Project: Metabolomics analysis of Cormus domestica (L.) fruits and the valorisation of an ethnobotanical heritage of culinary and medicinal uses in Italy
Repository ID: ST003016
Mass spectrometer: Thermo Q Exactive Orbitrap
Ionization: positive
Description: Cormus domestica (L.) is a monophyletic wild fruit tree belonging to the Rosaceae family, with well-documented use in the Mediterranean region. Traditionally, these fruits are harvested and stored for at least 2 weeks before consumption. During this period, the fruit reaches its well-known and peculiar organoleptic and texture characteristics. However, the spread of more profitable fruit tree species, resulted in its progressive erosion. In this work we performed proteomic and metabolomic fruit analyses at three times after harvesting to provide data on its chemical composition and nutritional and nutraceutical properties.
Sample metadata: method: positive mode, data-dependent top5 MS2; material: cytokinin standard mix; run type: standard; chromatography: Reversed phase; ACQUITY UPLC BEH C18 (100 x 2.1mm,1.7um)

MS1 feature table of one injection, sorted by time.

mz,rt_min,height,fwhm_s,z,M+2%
191.164,8.18,1.5e5,10,-,-
167.067,8.19,1.9e5,22,-,-
264.193,8.19,1.8e5,4,-,-
84.044,8.19,1.7e5,20,-,-
149.132,8.19,1.7e5,8,-,-
168.947,8.19,1.7e5,7,-,-
123.044,8.19,1.5e5,15,-,-
152.008,8.21,2.2e5,28,-,-
247.012,8.21,1.8e5,14,-,-
193.120,8.22,8.3e5,4,-,-
263.056,8.22,7.1e5,21,-,-
115.112,8.22,2.4e5,4,-,-
90.091,8.22,1.8e5,5,-,-
329.005,8.23,1.3e6,4,-,-
327.008,8.23,1.2e6,5,-,-
352.984,8.23,5.3e5,4,-,-
331.002,8.23,4.1e5,3,-,-
98.984,8.23,3.3e5,10,-,-
152.071,8.23,1.5e5,10,-,-
171.138,8.25,1.0e6,5,-,-
233.175,8.25,7.4e5,4,-,-
110.009,8.25,3.4e5,273,-,-
98.961,8.25,2.1e5,269,-,-
182.982,8.25,1.6e5,12,-,-
164.990,8.25,1.5e5,5,-,-
114.040,8.25,1.5e5,10,-,-
277.143,8.26,9.1e5,4,-,-
423.199,8.26,5.3e5,3,-,-
174.988,8.26,3.0e5,125,-,-
321.167,8.26,1.8e5,6,-,-
180.979,8.26,1.7e5,7,-,-
149.023,8.28,9.4e5,9,-,-
215.164,8.28,7.1e5,5,-,-
127.112,8.28,4.9e5,13,-,-
223.063,8.28,2.9e5,20,-,-
146.974,8.28,1.5e5,4,-,-
194.151,8.29,9.6e5,4,-,-
167.049,8.29,2.9e5,250,-,-
169.086,8.29,2.7e5,39,-,-
181.050,8.29,2.3e5,24,-,-
102.055,8.29,1.7e5,11,-,-
125.023,8.29,1.4e5,12,-,-
163.039,8.30,1.6e6,4,-,-
127.075,8.30,2.7e5,4,-,-
133.961,8.30,1.4e5,5,-,-
107.037,8.30,1.4e5,11,-,-
235.168,8.32,9.1e5,11,-,-
193.159,8.32,2.5e5,3,-,-
311.146,8.32,1.7e5,6,-,-
181.122,8.33,7.5e5,4,-,-
207.135,8.33,5.6e5,5,-,-
315.120,8.33,4.6e5,3,-,-
277.072,8.33,1.7e5,15,-,-
237.079,8.33,1.6e5,6,-,-
305.149,8.34,3.7e5,3,-,-
116.990,8.34,2.6e5,15,-,-
243.084,8.34,2.1e5,8,-,-
129.959,8.34,1.9e5,59,-,-
307.151,8.34,1.6e5,8,-,-
250.119,8.36,7.7e5,3,-,-
148.039,8.36,2.1e5,8,-,-
271.168,8.37,2.8e5,7,-,-
127.075,8.37,2.8e5,3,-,-
228.232,8.37,1.9e5,3,-,-
95.085,8.37,1.5e5,8,-,-
137.132,8.38,5.1e5,12,-,-
335.183,8.38,1.8e5,7,-,-
119.055,8.38,1.6e5,6,-,-
274.906,8.38,1.6e5,6,-,-
244.227,8.40,1.4e6,3,-,-
201.148,8.40,1.3e6,4,-,-
187.133,8.40,1.3e6,5,-,-
272.258,8.40,6.9e5,3,-,-
137.096,8.40,6.6e5,6,-,-
191.179,8.40,6.6e5,3,-,-
265.156,8.40,5.4e5,4,-,-
186.149,8.40,3.5e5,4,-,-
151.148,8.40,3.4e5,5,-,-
271.130,8.40,3.4e5,4,-,-
119.085,8.40,3.0e5,37,-,-
81.070,8.40,2.2e5,45,-,-
181.002,8.40,1.6e5,12,-,-
237.183,8.41,4.0e5,31,-,-
115.039,8.41,3.2e5,16,-,-
159.990,8.41,3.0e5,153,-,-
206.071,8.41,1.6e5,14,-,-
165.985,8.42,3.3e5,152,-,-
245.175,8.44,4.3e5,4,-,-
154.956,8.44,1.5e5,8,-,-
209.154,8.45,1.3e6,4,-,-
170.096,8.45,8.7e5,8,-,-
153.127,8.45,8.4e5,4,-,-
257.151,8.45,3.8e5,6,-,-
182.982,8.45,2.0e5,8,-,-
343.209,8.46,1.3e6,4,-,-
135.117,8.46,3.2e5,16,-,-
500.379,8.46,2.9e5,6,-,-
127.075,8.46,2.7e5,7,-,-
149.132,8.46,2.4e5,5,-,-
119.979,8.46,2.3e5,336,-,-
89.961,8.46,1.8e5,15,-,-
249.110,8.48,9.4e5,4,-,-
505.334,8.48,7.5e5,6,1,-
162.907,8.48,2.3e5,112,-,-
483.352,8.48,1.8e5,3,-,-
277.179,8.49,9.2e5,6,-,-
116.990,8.49,2.8e5,15,-,-
133.101,8.49,1.6e5,4,-,-
136.076,8.49,1.5e5,7,-,-
145.049,8.51,1.2e6,5,-,-
219.135,8.51,2.8e5,7,-,-
233.151,8.51,2.4e5,7,-,-
243.195,8.51,2.2e5,5,-,-
90.091,8.51,1.9e5,16,-,-
128.042,8.51,1.9e5,24,-,-
229.180,8.51,1.9e5,7,-,-
307.152,8.51,1.6e5,5,-,-
269.172,8.52,6.7e5,6,-,-
115.039,8.52,3.3e5,19,-,-
152.008,8.52,2.1e5,11,-,-
123.044,8.52,2.1e5,7,-,-
85.065,8.52,1.8e5,46,-,-
216.999,8.52,1.7e5,14,-,-
146.974,8.52,1.7e5,13,-,-
383.200,8.53,9.4e5,3,-,-
291.193,8.53,6.7e5,11,-,-
231.135,8.53,3.4e5,4,-,-
251.200,8.53,2.2e5,8,-,-
274.906,8.53,1.9e5,8,-,-
98.984,8.53,1.5e5,8,-,-
306.264,8.55,1.5e6,3,-,-
311.219,8.55,8.4e5,4,-,-
145.122,8.55,2.8e5,3,-,-
127.074,8.55,2.4e5,24,-,-
174.982,8.55,1.7e5,14,-,-
305.157,8.55,1.7e5,11,-,-
164.990,8.55,1.6e5,7,-,-
167.070,8.56,1.3e6,5,-,-
263.162,8.56,1.1e6,4,-,-
195.174,8.56,2.2e5,10,-,-
307.224,8.56,2.1e5,3,-,-
146.154,8.56,1.5e5,11,-,-
241.179,8.57,2.0e5,11,-,-
145.049,8.59,1.2e6,4,-,-
258.279,8.59,7.0e5,3,-,-
179.143,8.59,2.0e5,4,-,-
319.175,8.60,9.5e5,4,-,-
259.130,8.60,5.7e5,4,-,-
186.185,8.60,3.7e5,4,-,-
316.884,8.60,1.7e5,6,-,-
176.022,8.60,1.7e5,7,-,-
102.055,8.60,1.7e5,13,-,-
308.185,8.61,1.2e6,4,-,-
253.180,8.61,1.0e6,5,-,-
330.167,8.61,9.3e5,3,-,-
183.026,8.61,1.8e5,7,-,-
337.104,8.63,8.0e5,3,-,-
98.961,8.63,2.0e5,36,-,-
247.167,8.64,8.2e5,5,-,-
290.987,8.64,2.0e5,6,-,-
104.107,8.64,1.8e5,27,-,-
236.167,8.64,1.7e5,14,-,-
293.136,8.64,1.7e5,7,-,-
311.183,8.65,5.8e5,6,-,-
299.183,8.65,5.6e5,5,-,-
307.150,8.65,4.4e5,4,-,-
304.261,8.65,2.5e5,10,-,-
353.145,8.65,2.2e5,45,-,-
160.953,8.65,1.8e5,23,-,-
207.002,8.65,1.8e5,10,-,-
163.027,8.65,1.6e5,11,-,-
349.198,8.67,1.1e6,3,-,-
267.157,8.67,1.0e6,4,-,-
217.180,8.67,9.9e5,4,-,-
319.151,8.67,6.5e5,3,-,-
301.132,8.67,6.0e5,4,-,-
241.106,8.67,3.4e5,7,-,-
182.982,8.67,1.9e5,17,-,-
251.162,8.70,8.1e5,12,-,-
251.198,8.70,7.3e5,6,-,-
281.151,8.70,5.6e5,2,-,-
229.180,8.70,3.7e5,8,-,-
406.353,8.70,2.8e5,5,-,-
211.130,8.70,2.5e5,14,-,-
155.029,8.70,2.2e5,158,-,-
325.162,8.70,1.9e5,7,-,-
305.172,8.71,5.6e5,6,-,-
269.209,8.71,5.0e5,8,-,-
85.076,8.71,1.8e5,16,-,-
172.169,8.72,1.1e6,4,-,-
194.151,8.72,4.3e5,3,-,-
149.018,8.72,3.8e5,28,-,-
116.990,8.72,3.3e5,21,-,-
127.075,8.72,2.9e5,24,-,-
177.055,8.72,2.6e5,3,-,-
337.198,8.72,1.8e5,7,-,-
273.110,8.74,1.1e6,3,-,-
283.188,8.74,2.1e5,5,-,-
181.050,8.74,2.0e5,18,-,-
225.034,8.74,1.7e5,14,-,-
146.060,8.75,1.7e5,33,-,-
335.219,8.75,1.6e5,9,-,-
329.230,8.76,5.8e5,6,-,-
450.379,8.76,3.2e5,4,-,-
144.102,8.76,1.6e5,7,-,-
323.162,8.78,5.7e5,3,-,-
273.182,8.78,2.1e5,3,-,-
197.154,8.79,8.0e5,4,-,-
313.198,8.79,3.7e5,6,-,-
333.203,8.79,2.3e5,16,-,-
168.919,8.79,2.3e5,121,-,-
119.982,8.79,2.2e5,305,-,-
272.944,8.79,1.8e5,8,-,-
295.225,8.79,1.5e5,7,-,-
138.091,8.79,1.4e5,6,-,-
211.169,8.80,6.7e5,7,-,-
181.159,8.80,2.3e5,18,-,-
168.996,8.80,1.7e5,12,-,-
145.049,8.82,1.3e6,15,-,-
233.151,8.82,6.8e5,7,-,-
186.221,8.82,5.3e5,5,-,-
148.039,8.82,1.5e5,5,-,-
120.020,8.82,1.4e5,4,-,-
301.285,8.83,1.5e6,5,-,-
207.135,8.83,1.1e6,4,-,-
167.143,8.83,2.8e5,7,-,-
161.060,8.83,1.7e5,6,-,-
321.167,8.84,2.7e5,3,-,-
563.376,8.84,2.3e5,3,-,-
207.002,8.84,1.7e5,7,-,-
221.190,8.86,6.0e5,5,-,-
203.179,8.86,5.2e5,3,-,-
262.916,8.86,3.1e5,185,-,-
165.091,8.86,2.2e5,15,-,-
208.940,8.86,1.9e5,15,-,-
228.196,8.87,1.1e6,4,-,-
243.135,8.87,5.6e5,7,-,-
670.374,8.87,3.4e5,3,-,-
239.200,8.87,1.6e5,5,-,-
164.990,8.87,1.4e5,12,-,-
193.159,8.87,1.4e5,9,-,-
208.167,8.88,8.3e5,4,-,-
256.263,8.88,7.0e5,4,-,-
144.065,8.88,1.7e5,6,-,-
156.954,8.88,1.6e5,11,-,-
219.195,8.90,9.6e5,3,-,-
313.235,8.90,2.3e5,15,-,-
283.151,8.90,2.1e5,10,-,-
247.167,8.91,1.4e6,3,-,-
265.141,8.91,8.3e5,6,-,-
367.245,8.91,7.0e5,15,-,-
249.110,8.91,2.2e5,34,-,-
104.107,8.91,1.8e5,11,-,-
133.960,8.91,1.6e5,15,-,-
165.988,8.93,4.7e5,164,-,-
115.039,8.93,2.7e5,9,-,-
216.999,8.93,1.9e5,15,-,-
135.993,8.93,1.9e5,19,-,-
317.208,8.93,1.7e5,6,-,-
206.071,8.93,1.7e5,8,-,-
257.211,8.94,5.5e5,5,-,-
329.208,8.94,4.1e5,5,-,-
321.204,8.94,2.7e5,72,-,-
143.036,8.94,1.9e5,15,-,-
90.091,8.94,1.8e5,13,-,-
265.177,8.95,1.3e6,7,-,-
294.206,8.95,1.2e6,3,-,-
198.185,8.95,1.0e6,3,-,-
191.179,8.95,7.7e5,8,-,-
220.167,8.95,6.4e5,3,-,-
243.195,8.95,3.0e5,19,-,-
285.131,8.95,1.9e5,3,-,-
85.076,8.95,1.7e5,11,-,-
221.117,8.97,1.3e6,3,-,-
259.130,8.97,7.5e5,4,-,-
283.188,8.97,4.7e5,5,-,-
273.146,8.97,3.0e5,8,-,-
229.180,8.97,2.5e5,12,-,-
144.102,8.97,1.8e5,19,-,-
172.094,8.97,1.7e5,7,-,-
319.224,8.98,3.7e5,7,-,-
127.074,8.98,2.7e5,20,-,-
85.065,8.98,2.0e5,22,-,-
100.076,8.98,2.0e5,7,-,-
311.162,8.99,1.2e6,8,-,-
289.179,8.99,8.8e5,7,-,-
116.981,8.99,3.6e5,33,-,-
297.242,8.99,2.3e5,6,-,-
193.159,8.99,1.9e5,3,-,-
152.047,8.99,1.7e5,4,-,-
259.167,9.02,1.5e6,4,-,-
145.049,9.02,1.3e6,99,-,-
263.162,9.02,6.2e5,6,-,-
275.117,9.02,5.6e5,3,-,-
291.157,9.02,4.0e5,4,-,-
115.038,9.02,2.8e5,9,-,-
231.084,9.02,2.0e5,24,-,-
168.996,9.02,1.8e5,7,-,-
269.172,9.03,1.3e6,4,-,-
209.154,9.03,8.7e5,4,-,-
231.135,9.03,5.7e5,5,-,-
200.201,9.03,3.4e5,4,-,-
185.153,9.03,3.3e5,22,-,-
273.182,9.03,1.8e5,6,-,-
167.143,9.03,1.8e5,7,-,-
107.967,9.03,1.5e5,6,-,-
335.183,9.05,6.5e5,3,-,-
209.190,9.05,5.6e5,9,-,-
135.117,9.05,5.3e5,4,-,-
223.205,9.05,3.8e5,7,-,-
265.214,9.05,2.5e5,8,-,-
285.146,9.05,2.3e5,11,-,-
183.026,9.05,1.8e5,20,-,-
221.190,9.06,9.8e5,3,-,-
261.182,9.06,6.5e5,6,-,-
241.177,9.07,7.2e5,4,-,-
121.007,9.07,1.5e5,4,-,-
292.225,9.09,5.1e5,7,-,-
225.182,9.09,4.3e5,16,-,-
188.164,9.09,2.7e5,5,-,-
293.209,9.10,7.9e5,5,-,-
259.130,9.10,6.3e5,3,-,-
245.175,9.10,4.1e5,5,-,-
283.225,9.10,3.3e5,32,-,-
281.136,9.10,1.7e5,11,-,-
143.035,9.11,3.5e5,11,-,-
243.195,9.11,2.5e5,8,-,-
207.002,9.11,2.0e5,19,-,-
349.060,9.13,1.4e6,3,-,-
327.078,9.13,7.2e5,2,-,-
119.982,9.13,2.2e5,11,-,-
267.193,9.14,7.5e5,8,-,-
115.039,9.16,2.4e5,9,-,-
183.174,9.16,2.0e5,8,-,-
331.188,9.17,1.2e6,4,-,-
337.075,9.17,1.0e6,15,1,-
163.075,9.17,6.7e5,4,-,-
317.208,9.17,2.7e5,6,-,-
223.063,9.17,2.6e5,17,-,-
169.086,9.17,2.3e5,37,-,-
351.214,9.17,2.3e5,15,-,-
305.245,9.17,1.7e5,12,-,-
121.065,9.17,1.5e5,5,-,-
271.167,9.18,1.5e6,4,-,-
263.198,9.18,8.5e5,11,-,-
161.096,9.18,6.9e5,4,-,-
241.216,9.18,4.5e5,32,-,-
303.193,9.18,2.1e5,9,-,-
257.136,9.18,2.0e5,18,-,-
104.107,9.18,1.8e5,15,-,-
247.012,9.18,1.7e5,7,-,-
202.180,9.18,1.5e5,12,-,-
258.096,9.20,2.6e5,10,-,-
306.872,9.20,2.1e5,30,-,-
144.138,9.20,1.8e5,15,-,-
167.067,9.20,1.7e5,7,-,-
363.214,9.20,1.6e5,11,-,-
349.235,9.21,5.3e5,6,-,-
337.198,9.21,3.2e5,38,-,-
371.277,9.21,2.8e5,19,-,-
323.219,9.21,2.5e5,33,-,-
305.157,9.21,2.3e5,41,-,-
265.215,9.22,6.0e5,5,-,-
115.039,9.22,3.1e5,10,-,-
182.041,9.22,1.9e5,11,-,-
287.198,9.24,1.4e6,4,-,-
223.168,9.24,2.9e5,30,-,-
311.183,9.24,1.9e5,11,-,-
378.321,9.25,1.2e6,3,-,-
281.172,9.25,1.2e6,5,-,-
301.177,9.25,9.3e5,3,-,-
119.085,9.25,8.2e5,3,-,-
261.125,9.25,6.2e5,3,-,-
383.276,9.25,4.7e5,3,-,-
259.190,9.25,3.5e5,3,-,-
169.086,9.25,2.6e5,11,-,-
141.054,9.25,2.0e5,16,-,-
178.910,9.25,2.0e5,16,-,-
294.240,9.26,4.4e5,3,-,-
273.206,9.26,3.1e5,4,-,-
253.216,9.28,1.9e5,21,-,-
219.174,9.29,8.4e5,5,-,-
195.099,9.29,4.4e5,46,-,-
311.220,9.29,4.2e5,6,-,-
116.990,9.30,3.5e5,39,-,-
285.167,9.30,1.8e5,20,-,-
137.025,9.30,1.6e5,10,-,-
221.151,9.32,1.3e6,3,-,-
279.193,9.32,9.9e5,29,-,-
457.277,9.32,9.3e5,3,-,-
271.227,9.32,4.1e5,7,-,-
191.031,9.32,1.9e5,21,-,-
291.193,9.33,1.3e6,3,-,-
251.200,9.33,7.6e5,7,-,-
335.219,9.33,3.8e5,14,-,-
241.179,9.33,3.5e5,14,-,-
459.329,9.33,3.0e5,16,-,-
127.075,9.33,2.8e5,19,-,-
199.094,9.33,2.6e5,88,-,-
257.211,9.33,2.4e5,7,-,-
